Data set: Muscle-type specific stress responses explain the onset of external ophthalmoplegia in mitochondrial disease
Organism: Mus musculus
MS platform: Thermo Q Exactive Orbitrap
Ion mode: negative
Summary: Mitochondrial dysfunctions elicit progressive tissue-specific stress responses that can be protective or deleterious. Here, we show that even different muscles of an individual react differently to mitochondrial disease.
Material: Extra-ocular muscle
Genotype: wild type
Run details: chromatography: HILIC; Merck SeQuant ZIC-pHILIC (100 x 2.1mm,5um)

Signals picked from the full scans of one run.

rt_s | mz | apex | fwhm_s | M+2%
386 | 135.024 | 4.0e5 | 16 | -
386 | 279.126 | 2.6e5 | 13 | -
386 | 149.046 | 2.3e5 | 9 | -
386 | 61.989 | 2.0e5 | 6 | -
388 | 245.078 | 1.8e5 | 11 | -
389 | 60.981 | 2.2e6 | 9 | -
389 | 152.002 | 1.9e6 | 13 | -
389 | 372.105 | 3.3e5 | 20 | -
389 | 169.098 | 2.4e5 | 13 | -
389 | 259.155 | 2.1e5 | 6 | -
389 | 86.025 | 1.7e5 | 18 | -
390 | 61.005 | 4.6e6 | 12 | -
390 | 129.019 | 3.6e6 | 16 | -
390 | 60.010 | 4.1e5 | 11 | -
390 | 396.072 | 3.2e5 | 13 | -
390 | 96.970 | 1.8e5 | 23 | -
390 | 75.009 | 1.8e5 | 8 | -
390 | 59.997 | 1.4e5 | 9 | -
391 | 481.161 | 3.4e5 | 13 | -
391 | 143.071 | 2.2e5 | 8 | -
391 | 116.036 | 2.2e5 | 22 | -
391 | 199.170 | 1.9e5 | 40 | -
393 | 61.006 | 4.5e6 | 4 | -
393 | 159.078 | 1.8e5 | 16 | -
395 | 129.019 | 3.7e6 | 7 | -
395 | 117.020 | 1.9e5 | 41 | -
396 | 379.101 | 2.6e5 | 16 | -
398 | 237.091 | 1.6e6 | 20 | -
399 | 61.006 | 2.2e6 | 5 | -
399 | 241.217 | 1.6e5 | 33 | -
400 | 60.010 | 3.2e5 | 13 | -
400 | 157.013 | 2.6e5 | 10 | -
402 | 61.005 | 2.5e6 | 7 | -
402 | 335.079 | 2.8e5 | 30 | -
402 | 346.119 | 1.8e5 | 13 | -
403 | 61.006 | 4.4e6 | 3 | -
403 | 60.988 | 8.8e5 | 14 | -
404 | 60.991 | 4.5e6 | 13 | -
404 | 174.059 | 2.4e5 | 6 | -
404 | 89.047 | 2.1e5 | 34 | -
405 | 147.066 | 3.8e5 | 23 | -
406 | 61.006 | 4.5e6 | 5 | -
406 | 60.981 | 3.2e6 | 6 | -
406 | 136.028 | 4.9e5 | 16 | -
409 | 133.052 | 2.5e5 | 19 | -
410 | 134.989 | 1.7e5 | 15 | -
411 | 129.019 | 3.8e6 | 13 | -
411 | 264.074 | 3.5e5 | 15 | -
412 | 59.025 | 2.6e6 | 6 | -
413 | 192.023 | 6.9e5 | 84 | -
414 | 129.019 | 4.3e6 | 5 | -
414 | 155.010 | 3.3e5 | 15 | -
414 | 383.047 | 1.3e5 | 5 | -
416 | 128.074 | 1.4e5 | 14 | -
416 | 265.148 | 1.4e5 | 9 | -
417 | 193.072 | 1.0e6 | 16 | -
418 | 379.057 | 2.5e5 | 22 | -
418 | 239.140 | 1.6e5 | 6 | -
419 | 59.025 | 4.9e6 | 15 | -
419 | 129.019 | 4.8e6 | 18 | -
419 | 61.006 | 4.2e6 | 6 | -
419 | 61.988 | 2.4e6 | 12 | -
419 | 189.088 | 7.2e5 | 16 | -
419 | 217.083 | 3.3e5 | 18 | -
419 | 154.087 | 1.1e5 | 12 | -
421 | 103.015 | 4.1e6 | 16 | -
421 | 147.030 | 2.3e5 | 53 | -
421 | 195.045 | 1.9e5 | 15 | -
421 | 102.056 | 1.8e5 | 42 | -
423 | 130.087 | 2.6e6 | 5 | -
423 | 171.139 | 1.5e5 | 26 | -
424 | 61.006 | 4.3e6 | 7 | -
424 | 201.113 | 7.7e5 | 20 | -
425 | 357.089 | 1.6e6 | 27 | -
425 | 100.053 | 4.2e5 | 14 | -
426 | 62.997 | 4.6e6 | 19 | -
426 | 61.005 | 2.1e6 | 5 | -
426 | 99.009 | 1.5e5 | 25 | -
426 | 129.092 | 1.2e5 | 7 | -
427 | 61.006 | 3.9e6 | 6 | -
427 | 235.082 | 1.1e6 | 18 | -
427 | 86.025 | 1.8e5 | 40 | -
429 | 144.030 | 3.1e5 | 10 | -
429 | 358.093 | 2.5e5 | 20 | -
429 | 182.049 | 2.3e5 | 18 | -
429 | 289.140 | 1.5e5 | 15 | -
430 | 342.567 | 2.5e5 | 19 | -
431 | 126.020 | 2.2e5 | 10 | -
432 | 178.041 | 4.9e5 | 23 | -
433 | 169.098 | 1.8e5 | 18 | -
433 | 91.649 | 1.2e5 | 10 | -
439 | 383.047 | 4.3e5 | 15 | -
440 | 131.091 | 1.0e6 | 15 | -
440 | 245.139 | 1.4e5 | 15 | -
441 | 135.066 | 4.0e6 | 14 | -
441 | 317.018 | 8.4e5 | 9 | -
441 | 79.957 | 1.5e5 | 12 | -
442 | 119.035 | 5.9e5 | 15 | -
442 | 239.140 | 1.7e5 | 8 | -
442 | 125.991 | 1.6e5 | 16 | -
444 | 146.046 | 1.1e6 | 20 | -
444 | 187.072 | 2.5e5 | 16 | -
444 | 297.243 | 1.8e5 | 15 | -
444 | 129.092 | 1.8e5 | 14 | -
444 | 72.009 | 1.5e5 | 5 | -
445 | 61.006 | 4.7e6 | 7 | -
446 | 60.021 | 2.3e5 | 59 | -
446 | 96.970 | 2.1e5 | 52 | -
446 | 99.009 | 1.2e5 | 9 | -
447 | 160.098 | 4.6e5 | 7 | -
447 | 264.109 | 3.6e5 | 20 | -
448 | 60.980 | 4.8e6 | 6 | -
448 | 61.006 | 3.7e6 | 6 | -
448 | 189.041 | 8.1e5 | 14 | -
448 | 169.098 | 2.3e5 | 22 | -
449 | 289.140 | 1.5e5 | 12 | -
452 | 202.109 | 4.8e5 | 15 | -
453 | 204.088 | 2.4e5 | 20 | -
455 | 158.119 | 4.8e5 | 13 | -
455 | 60.010 | 3.9e5 | 8 | -
456 | 179.056 | 2.3e5 | 27 | -
458 | 317.101 | 2.1e5 | 20 | -
459 | 470.190 | 4.3e5 | 17 | -
462 | 178.072 | 6.8e5 | 13 | -
463 | 75.009 | 2.2e6 | 17 | -
463 | 115.004 | 9.3e5 | 29 | -
463 | 116.072 | 6.5e5 | 17 | -
465 | 267.186 | 1.9e5 | 6 | -
465 | 171.139 | 1.6e5 | 13 | -
467 | 268.070 | 1.0e6 | 16 | -
467 | 384.153 | 9.7e5 | 12 | -
467 | 652.235 | 3.9e5 | 12 | -
467 | 66.770 | 1.8e5 | 7 | -
468 | 803.239 | 5.5e5 | 13 | -
468 | 162.077 | 4.0e5 | 24 | -
468 | 213.078 | 2.7e5 | 49 | -
468 | 59.464 | 2.7e5 | 12 | -
468 | 199.171 | 1.7e5 | 17 | -
469 | 60.981 | 4.1e6 | 5 | -
469 | 60.997 | 1.6e6 | 5 | -
469 | 60.988 | 1.3e6 | 13 | -
469 | 149.046 | 3.5e5 | 14 | -
469 | 62.013 | 2.4e5 | 27 | -
469 | 155.046 | 2.2e5 | 7 | -
470 | 136.028 | 2.9e5 | 21 | -
473 | 148.044 | 3.0e6 | 16 | -
473 | 163.061 | 2.6e6 | 21 | -
473 | 266.954 | 2.0e5 | 7 | -
474 | 129.019 | 2.5e6 | 41 | -
475 | 132.030 | 3.9e5 | 15 | -
476 | 60.010 | 5.7e5 | 3 | -
477 | 137.036 | 1.6e6 | 14 | -
477 | 467.119 | 9.3e5 | 13 | -
477 | 337.081 | 1.9e5 | 10 | -
478 | 220.111 | 1.9e5 | 5 | -
478 | 202.109 | 1.6e5 | 8 | -
480 | 129.092 | 1.9e5 | 13 | -
481 | 399.083 | 7.2e5 | 9 | -
481 | 171.139 | 1.9e5 | 20 | -
482 | 61.005 | 3.5e6 | 6 | -
484 | 137.036 | 6.5e5 | 8 | -
485 | 391.065 | 5.3e5 | 16 | -
488 | 204.086 | 5.2e5 | 14 | -
489 | 171.066 | 9.5e5 | 15 | -
490 | 269.248 | 1.8e5 | 16 | -
491 | 351.071 | 4.3e5 | 12 | -
492 | 203.083 | 4.3e6 | 14 | -
492 | 343.053 | 2.3e5 | 25 | -
492 | 241.217 | 1.2e5 | 15 | -
495 | 136.040 | 5.9e5 | 10 | -
495 | 103.015 | 3.6e5 | 49 | -
496 | 93.045 | 2.6e5 | 7 | -
498 | 152.996 | 1.2e6 | 15 | -
499 | 152.023 | 4.3e5 | 20 | -
499 | 199.170 | 2.0e5 | 12 | -
499 | 136.070 | 1.7e5 | 13 | -
501 | 190.036 | 1.9e5 | 29 | -
502 | 303.059 | 2.8e5 | 14 | -
502 | 155.012 | 1.8e5 | 8 | -
504 | 163.061 | 2.4e6 | 15 | -
505 | 222.098 | 4.2e5 | 15 | -
509 | 156.013 | 3.2e5 | 58 | -
509 | 101.025 | 3.1e5 | 29 | -
509 | 129.092 | 1.9e5 | 14 | -
511 | 105.020 | 1.0e6 | 20 | -
512 | 297.244 | 2.1e5 | 12 | -
512 | 190.036 | 1.8e5 | 7 | -
513 | 242.078 | 2.0e6 | 14 | -
513 | 213.078 | 2.2e5 | 28 | -
513 | 117.020 | 1.5e5 | 12 | -
513 | 91.649 | 1.5e5 | 29 | -
515 | 61.006 | 3.1e6 | 6 | -
516 | 60.988 | 1.9e6 | 8 | -
516 | 216.099 | 1.5e6 | 22 | -
516 | 175.072 | 2.7e5 | 34 | -
516 | 110.036 | 2.4e5 | 14 | -
518 | 187.098 | 9.7e5 | 42 | -
519 | 60.981 | 2.4e6 | 7 | -
519 | 59.014 | 1.3e6 | 13 | -
519 | 157.087 | 1.2e5 | 11 | -
521 | 86.025 | 1.7e5 | 20 | -
522 | 179.056 | 5.2e5 | 25 | -
522 | 269.248 | 2.6e5 | 14 | -
523 | 173.009 | 2.4e5 | 40 | -
523 | 205.083 | 2.2e5 | 21 | -
523 | 199.170 | 1.9e5 | 12 | -
524 | 243.062 | 8.3e5 | 12 | -
524 | 149.046 | 2.6e5 | 26 | -
526 | 270.946 | 2.7e5 | 21 | -
529 | 166.054 | 1.4e6 | 95 | -
529 | 217.108 | 2.0e5 | 7 | -
530 | 296.073 | 2.5e5 | 7 | -
531 | 117.075 | 7.0e5 | 15 | -
531 | 233.078 | 4.7e5 | 11 | -
531 | 154.087 | 1.5e5 | 11 | -
531 | 169.098 | 1.5e5 | 41 | -
532 | 313.004 | 5.2e5 | 9 | -
532 | 143.046 | 3.9e5 | 8 | -
533 | 315.002 | 4.1e5 | 12 | -
535 | 128.072 | 1.7e5 | 9 | -
536 | 80.917 | 7.5e5 | 16 | -
536 | 272.944 | 2.2e5 | 12 | -
536 | 175.073 | 1.6e5 | 8 | -
538 | 78.919 | 7.0e5 | 16 | -
538 | 784.154 | 4.4e5 | 8 | -
538 | 391.572 | 4.3e5 | 8 | -
538 | 140.919 | 2.7e5 | 18 | -
540 | 86.025 | 2.1e5 | 16 | -
540 | 129.092 | 1.6e5 | 5 | -
540 | 91.648 | 1.3e5 | 8 | -
542 | 60.988 | 2.3e6 | 8 | -
542 | 59.014 | 1.5e6 | 49 | -
542 | 60.997 | 1.5e6 | 11 | -
542 | 88.041 | 4.6e5 | 15 | -
542 | 215.092 | 2.3e5 | 15 | -
544 | 90.972 | 2.4e5 | 58 | -
544 | 253.093 | 2.3e5 | 8 | -
544 | 213.078 | 2.0e5 | 6 | -
545 | 60.980 | 2.4e6 | 5 | -
545 | 60.996 | 1.2e6 | 8 | -
545 | 60.989 | 1.0e6 | 9 | -
545 | 60.987 | 9.2e5 | 12 | -
546 | 135.030 | 2.6e6 | 15 | -
546 | 168.078 | 5.1e5 | 13 | -
547 | 96.970 | 2.1e6 | 6 | -
547 | 252.066 | 2.0e5 | 12 | -
549 | 586.096 | 2.1e5 | 11 | -
550 | 121.041 | 4.6e5 | 14 | -
551 | 151.061 | 6.3e5 | 14 | -
552 | 203.092 | 2.3e5 | 9 | -
554 | 114.056 | 2.7e6 | 13 | -
554 | 60.988 | 1.6e6 | 5 | -
554 | 59.985 | 3.0e5 | 65 | -
554 | 134.895 | 2.4e5 | 28 | -
554 | 103.040 | 1.7e5 | 13 | -
556 | 60.997 | 1.2e6 | 9 | -
556 | 283.068 | 3.2e5 | 12 | -
556 | 59.997 | 2.0e5 | 21 | -
557 | 187.038 | 8.8e5 | 13 | -
558 | 226.996 | 1.6e6 | 26 | -
558 | 189.035 | 2.4e5 | 12 | -
558 | 91.648 | 1.3e5 | 10 | -
559 | 228.993 | 5.9e5 | 21 | -
559 | 318.061 | 4.5e5 | 13 | -
559 | 189.004 | 2.1e5 | 23 | -
560 | 181.029 | 1.5e6 | 14 | -
560 | 282.084 | 1.3e6 | 14 | -
560 | 287.052 | 8.1e5 | 8 | -
560 | 187.109 | 2.0e5 | 9 | -
560 | 111.020 | 1.7e5 | 9 | -
561 | 245.114 | 3.9e5 | 7 | -
561 | 246.057 | 3.7e5 | 33 | -
561 | 163.025 | 3.6e5 | 14 | -
561 | 217.108 | 3.0e5 | 13 | -
561 | 226.012 | 2.8e5 | 22 | -
563 | 98.967 | 4.3e6 | 13 | -
563 | 173.082 | 9.0e5 | 12 | -
563 | 335.098 | 2.8e5 | 9 | -
563 | 208.986 | 2.8e5 | 41 | -
563 | 170.833 | 2.4e5 | 7 | -
563 | 277.086 | 1.4e5 | 9 | -
564 | 300.040 | 1.5e5 | 17 | -
564 | 293.176 | 1.5e5 | 29 | -
565 | 147.030 | 1.0e6 | 35 | -
565 | 191.056 | 2.5e5 | 9 | -
565 | 206.031 | 2.0e5 | 16 | -
566 | 61.006 | 4.6e6 | 6 | -
566 | 82.954 | 2.8e5 | 14 | -
566 | 161.057 | 1.9e5 | 7 | -
566 | 349.057 | 1.8e5 | 6 | -
566 | 199.170 | 1.2e5 | 7 | -
567 | 173.009 | 5.7e5 | 38 | -
567 | 164.039 | 4.7e5 | 10 | -
567 | 171.043 | 2.0e5 | 26 | -
567 | 250.982 | 2.0e5 | 13 | -
568 | 61.006 | 4.5e6 | 8 | -
568 | 303.058 | 5.7e5 | 10 | -
568 | 359.048 | 5.2e5 | 12 | -
568 | 149.046 | 3.5e5 | 10 | -
568 | 197.808 | 1.8e5 | 7 | -
568 | 174.041 | 1.7e5 | 10 | -
570 | 335.050 | 1.8e6 | 10 | -
570 | 197.022 | 1.0e6 | 9 | -
570 | 377.059 | 2.8e5 | 14 | -
570 | 413.072 | 2.4e5 | 9 | -
570 | 248.054 | 1.4e5 | 17 | -
571 | 211.001 | 4.4e5 | 12 | -
571 | 168.018 | 2.9e5 | 14 | -
571 | 305.045 | 2.2e5 | 14 | -
571 | 257.043 | 1.5e5 | 10 | -
572 | 89.047 | 1.4e5 | 22 | -
573 | 245.043 | 3.2e6 | 14 | -
573 | 168.024 | 1.2e6 | 13 | -
573 | 202.998 | 3.0e5 | 13 | -
573 | 167.078 | 1.2e5 | 6 | -
574 | 60.981 | 1.8e6 | 5 | -
574 | 203.092 | 4.2e5 | 13 | -
574 | 73.030 | 2.2e5 | 21 | -
575 | 146.082 | 2.4e6 | 12 | -
575 | 101.025 | 1.4e6 | 16 | -
575 | 201.077 | 4.3e5 | 13 | -
575 | 119.035 | 2.4e5 | 28 | -
575 | 154.869 | 2.2e5 | 29 | -
575 | 414.129 | 1.8e5 | 9 | -
575 | 260.114 | 1.6e5 | 13 | -
575 | 160.098 | 1.4e5 | 7 | -
575 | 86.025 | 1.4e5 | 9 | -
577 | 196.075 | 4.1e6 | 12 | 37
577 | 222.098 | 1.8e6 | 14 | -
577 | 378.152 | 4.6e5 | 13 | -
577 | 234.048 | 1.9e5 | 7 | -
577 | 143.071 | 1.8e5 | 26 | -
577 | 130.051 | 1.7e5 | 14 | -
577 | 96.996 | 1.1e5 | 14 | -
578 | 165.040 | 1.5e6 | 16 | -
578 | 230.072 | 7.1e5 | 10 | -
578 | 232.069 | 4.6e5 | 10 | -
578 | 220.119 | 4.2e5 | 14 | -
578 | 247.040 | 2.9e5 | 13 | -
578 | 245.114 | 1.7e5 | 8 | -
578 | 83.014 | 1.1e5 | 10 | -
578 | 91.649 | 1.1e5 | 9 | -
579 | 179.056 | 7.3e5 | 20 | -
579 | 191.067 | 5.3e5 | 12 | -
579 | 70.946 | 3.4e5 | 15 | -
579 | 125.001 | 2.9e5 | 17 | -
579 | 72.943 | 2.6e5 | 13 | -
579 | 319.241 | 2.2e5 | 15 | -
579 | 96.945 | 1.2e5 | 12 | -
580 | 61.006 | 2.9e6 | 8 | -
580 | 194.095 | 4.7e5 | 12 | -
580 | 75.009 | 3.8e5 | 41 | -
580 | 141.980 | 2.3e5 | 13 | -
581 | 139.984 | 1.9e6 | 6 | -
581 | 173.093 | 1.3e6 | 9 | -
581 | 209.030 | 7.2e5 | 40 | -
581 | 348.087 | 4.5e5 | 9 | -
581 | 274.051 | 2.9e5 | 9 | -
581 | 99.009 | 1.2e5 | 9 | -
582 | 87.009 | 7.4e5 | 55 | -
582 | 158.119 | 3.5e5 | 15 | -
582 | 91.029 | 1.8e5 | 19 | -
583 | 272.054 | 7.4e5 | 9 | -
583 | 236.078 | 5.1e5 | 8 | -
583 | 117.020 | 4.7e5 | 30 | -
583 | 152.872 | 3.3e5 | 31 | -
583 | 193.027 | 1.8e5 | 8 | -
585 | 61.006 | 4.2e6 | 7 | -
585 | 197.808 | 1.0e6 | 5 | -
585 | 269.248 | 3.1e5 | 45 | -
585 | 241.217 | 1.8e5 | 7 | -
585 | 157.087 | 1.4e5 | 13 | -
586 | 59.014 | 1.2e6 | 9 | -
586 | 185.012 | 2.5e5 | 6 | -
586 | 89.002 | 1.9e5 | 33 | -
587 | 61.005 | 3.8e6 | 5 | -
587 | 145.014 | 1.0e6 | 23 | -
587 | 199.001 | 5.8e5 | 12 | -
587 | 170.833 | 1.4e5 | 10 | -
588 | 383.115 | 5.3e5 | 13 | -
588 | 131.046 | 2.6e5 | 13 | -
588 | 213.078 | 1.9e5 | 35 | -
589 | 572.081 | 2.6e6 | 9 | -
589 | 285.536 | 1.1e6 | 9 | -
589 | 90.028 | 8.2e5 | 72 | -
589 | 429.126 | 5.4e5 | 10 | -
589 | 90.972 | 4.0e5 | 34 | -
589 | 280.104 | 2.1e5 | 15 | -
592 | 125.001 | 2.9e5 | 7 | -
593 | 542.068 | 2.4e5 | 5 | -
593 | 290.088 | 2.1e5 | 14 | -
593 | 89.047 | 1.7e5 | 21 | -
595 | 165.034 | 5.1e5 | 12 | -
596 | 308.099 | 1.3e6 | 12 | -
596 | 143.071 | 1.6e5 | 5 | -
597 | 60.988 | 1.9e6 | 16 | -
597 | 87.045 | 3.4e5 | 27 | -
599 | 219.046 | 2.1e5 | 14 | -
599 | 103.040 | 1.8e5 | 6 | -
599 | 91.029 | 1.5e5 | 11 | -
